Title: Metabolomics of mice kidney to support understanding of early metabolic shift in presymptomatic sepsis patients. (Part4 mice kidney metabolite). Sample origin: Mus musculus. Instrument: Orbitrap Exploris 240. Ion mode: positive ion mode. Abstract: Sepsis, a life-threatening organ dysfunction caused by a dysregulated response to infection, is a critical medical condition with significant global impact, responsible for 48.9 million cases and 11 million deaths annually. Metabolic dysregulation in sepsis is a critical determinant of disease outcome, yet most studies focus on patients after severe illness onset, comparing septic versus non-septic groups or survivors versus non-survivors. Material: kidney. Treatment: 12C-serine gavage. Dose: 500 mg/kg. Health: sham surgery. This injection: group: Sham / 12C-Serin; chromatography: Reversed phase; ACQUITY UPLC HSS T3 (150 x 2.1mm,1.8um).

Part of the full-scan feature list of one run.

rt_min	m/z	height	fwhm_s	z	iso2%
8.46	289.194	2.3e5	3	-	-
8.46	245.100	2.0e5	53	-	-
8.47	291.196	1.0e6	3	1	-
8.47	331.188	9.8e5	3	1	-
8.47	165.055	3.5e5	3	-	-
8.47	253.143	3.0e5	5	-	-
8.47	307.248	2.1e5	3	-	-
8.47	197.081	2.1e5	3	-	-
8.50	365.278	7.5e5	3	-	-
8.50	186.185	3.2e5	3	-	-
8.50	240.232	3.2e5	3	-	-
8.50	293.175	1.8e5	3	-	-
8.51	239.149	3.0e5	87	-	-
8.52	203.107	1.6e6	4	1	-
8.52	221.117	1.2e6	4	1	-
8.52	280.248	7.1e5	4	-	-
8.52	238.144	5.7e5	3	-	-
8.52	263.222	4.8e5	4	-	-
8.52	315.136	3.6e5	3	-	-
8.52	320.243	3.6e5	6	-	-
8.52	294.206	3.5e5	6	-	-
8.54	230.211	3.4e5	4	-	-
8.54	367.246	2.2e5	4	-	-
8.55	594.396	2.2e5	3	-	-
8.55	253.215	2.0e5	9	-	-
8.56	87.084	2.3e5	22	-	-
8.59	241.216	2.0e5	19	-	-
8.61	256.300	8.7e5	5	1	-
8.62	235.169	1.2e6	3	1	-
8.64	247.167	2.2e5	5	-	-
8.66	267.157	8.3e5	3	-	-
8.66	129.055	6.4e5	3	-	-
8.66	189.112	6.4e5	3	-	-
8.66	87.044	6.0e5	3	-	-
8.66	316.321	2.4e5	3	-	-
8.68	337.235	5.1e5	3	-	-
8.68	297.243	5.0e5	3	-	-
8.68	332.280	4.6e5	3	-	-
8.68	315.253	3.8e5	3	-	-
8.68	279.232	3.8e5	3	-	-
8.69	382.296	5.0e5	3	1	-
8.69	181.159	1.9e5	6	-	-
8.70	315.264	6.9e5	7	1	-
8.74	186.185	2.3e5	3	-	-
8.75	219.174	5.1e5	5	-	-
8.75	279.204	3.2e5	3	-	-
8.75	163.075	3.0e5	5	-	-
8.76	212.201	4.8e5	4	-	-
8.76	98.984	3.3e5	3	-	-
8.76	177.127	3.0e5	7	-	-
8.76	87.084	2.1e5	5	-	-
8.76	211.109	2.1e5	3	-	-
8.77	660.309	2.8e5	49	-	-
8.77	271.227	1.9e5	3	-	-
8.78	503.290	5.3e5	5	1	-
8.78	629.555	2.8e5	15	-	-
8.78	167.107	2.4e5	80	-	-
8.79	444.362	1.2e6	5	1	-
8.79	497.272	6.8e5	4	-	-
8.79	868.656	6.3e5	4	1	-
8.79	901.534	5.1e5	3	-	-
8.79	474.354	4.4e5	5	-	-
8.79	452.279	2.9e5	4	-	-
8.79	107.586	2.9e5	3	-	-
8.79	333.300	1.9e5	22	-	-
8.79	681.997	1.8e5	9	-	-
8.80	91.738	1.8e6	3	-	-
8.80	540.269	1.7e6	4	1	-
8.80	863.586	1.7e6	3	1	-
8.80	93.628	1.3e6	3	-	-
8.80	94.180	1.2e6	3	-	-
8.80	413.320	1.1e6	4	-	-
8.80	93.853	1.0e6	3	-	-
8.80	657.427	9.5e5	3	-	-
8.80	824.626	8.9e5	3	-	-
8.80	457.358	6.4e5	4	-	-
8.80	107.588	6.1e5	3	-	-
8.80	513.245	6.0e5	4	-	-
8.80	94.292	5.7e5	3	-	-
8.80	427.327	5.3e5	3	-	-
8.80	846.609	5.2e5	3	-	-
8.80	613.169	4.8e5	5	-	-
8.80	646.436	4.7e5	3	-	-
8.80	878.546	4.4e5	3	-	-
8.80	394.303	3.6e5	3	-	-
8.80	840.644	3.5e5	3	-	-
8.80	145.967	2.0e5	8	-	-
8.81	315.301	1.7e6	3	1	-
8.81	213.149	1.0e6	4	-	-
8.81	203.086	9.4e5	4	-	-
8.81	316.321	9.3e5	4	-	-
8.81	412.336	7.5e5	4	-	-
8.81	581.232	7.4e5	4	-	-
8.81	905.575	3.9e5	3	-	-
8.81	308.936	3.5e5	35	-	-
8.81	869.599	3.4e5	3	-	-
8.81	419.316	3.1e5	68	-	-
8.83	783.553	1.9e6	3	1	-
8.83	451.276	1.1e6	5	-	-
8.83	267.172	5.0e5	4	-	-
8.83	248.258	4.8e5	3	-	-
8.83	603.214	3.4e5	5	-	-
8.83	163.977	3.2e5	87	-	-
8.83	141.102	1.9e5	76	-	-
8.84	257.211	1.4e6	4	-	-
8.84	366.285	8.5e5	3	-	-
8.84	349.259	6.5e5	4	-	-
8.84	170.118	2.7e5	87	-	-
8.85	387.214	6.9e5	3	-	-
8.85	310.201	3.6e5	3	-	-
8.85	239.070	3.1e5	3	-	-
8.85	380.301	2.6e5	3	-	-
8.85	167.091	2.2e5	5	-	-
8.85	304.248	1.9e5	22	-	-
8.86	335.126	1.3e6	3	1	-
8.86	310.311	1.2e6	13	1	-
8.86	351.099	2.6e5	3	-	-
8.87	265.216	5.2e5	3	-	-
8.87	195.102	5.0e5	3	-	-
8.87	332.293	3.1e5	7	-	-
8.87	177.091	2.0e5	3	-	-
8.87	164.042	1.8e5	3	-	-
8.88	266.209	1.4e6	3	1	-
8.88	223.097	4.0e5	3	-	-
8.89	269.248	4.9e5	5	-	-
8.90	251.128	2.9e5	3	-	-
8.90	309.119	2.3e5	3	-	-
8.90	445.277	2.0e5	5	-	-
8.91	361.222	1.8e6	3	1	-
8.91	383.204	8.7e5	3	-	-
8.91	378.249	3.0e5	3	-	-
8.91	111.044	2.3e5	4	-	-
8.92	129.055	7.5e5	3	-	-
8.92	203.128	4.3e5	5	-	-
8.92	281.173	3.7e5	4	-	-
8.92	143.070	2.9e5	4	-	-
8.92	181.071	2.7e5	3	-	-
8.92	74.060	2.1e5	83	-	-
8.94	222.183	1.6e6	3	1	-
8.94	223.064	1.4e6	3	-	-
8.94	167.055	8.5e5	3	-	-
8.94	298.082	7.2e5	3	-	-
8.94	371.101	7.0e5	4	1	-
8.94	299.062	5.1e5	3	-	-
8.94	299.079	4.3e5	3	-	-
8.94	149.045	3.7e5	3	-	-
8.94	411.094	3.6e5	3	-	-
8.94	163.060	2.5e5	3	-	-
8.94	194.116	2.0e5	18	-	-
8.94	245.100	1.9e5	21	-	-
8.97	317.115	5.0e5	3	-	-
8.97	181.049	4.2e5	4	-	-
8.97	359.291	3.0e5	4	-	-
8.97	698.264	2.3e5	11	-	-
8.97	553.408	2.3e5	20	-	-
8.98	233.211	5.2e5	3	-	-
8.98	381.298	3.8e5	13	-	-
8.99	332.331	2.8e5	3	-	-
9.00	129.055	4.5e5	5	-	-
9.00	217.143	3.1e5	9	-	-
9.00	277.237	2.7e5	3	-	-
9.00	130.159	2.5e5	25	-	-
9.01	399.235	8.1e5	4	-	-
9.01	359.243	3.3e5	3	-	-
9.03	271.227	1.4e6	5	1	-
9.03	285.242	8.1e5	5	-	-
9.03	355.215	3.4e5	3	-	-
9.03	293.209	2.9e5	5	-	-
9.03	399.179	2.5e5	3	-	-
9.04	275.258	6.9e5	4	-	-
9.04	292.285	5.7e5	3	-	-
9.04	659.482	2.1e5	19	-	-
9.04	101.060	2.0e5	14	-	-
9.04	183.174	2.0e5	4	-	-
9.06	275.222	7.6e5	4	-	-
9.06	415.247	3.1e5	5	-	-
9.06	135.080	3.0e5	3	-	-
9.06	747.881	2.9e5	4	-	-
9.07	397.237	6.5e5	6	-	-
9.07	392.281	5.3e5	5	-	-
9.07	748.666	3.1e5	9	-	-
9.07	788.983	2.9e5	3	-	-
9.07	406.297	2.4e5	4	-	-
9.07	375.255	2.4e5	3	-	-
9.07	116.986	2.2e5	74	-	-
9.07	316.321	2.1e5	3	-	-
9.07	288.225	1.8e5	18	-	-
9.08	380.301	1.6e6	5	1	-
9.08	719.493	7.3e5	3	1	-
9.08	749.294	5.7e5	7	-	-
9.08	357.245	3.9e5	5	-	-
9.08	727.479	3.3e5	3	-	-
9.08	411.253	2.1e5	3	-	-
9.09	946.710	5.4e5	3	-	-
9.09	946.645	3.6e5	9	-	-
9.09	749.767	2.4e5	5	-	-
9.09	199.180	2.2e5	82	-	-
9.10	664.458	2.2e5	40	-	-
9.11	321.167	6.6e5	3	-	-
9.11	297.083	4.6e5	4	-	-
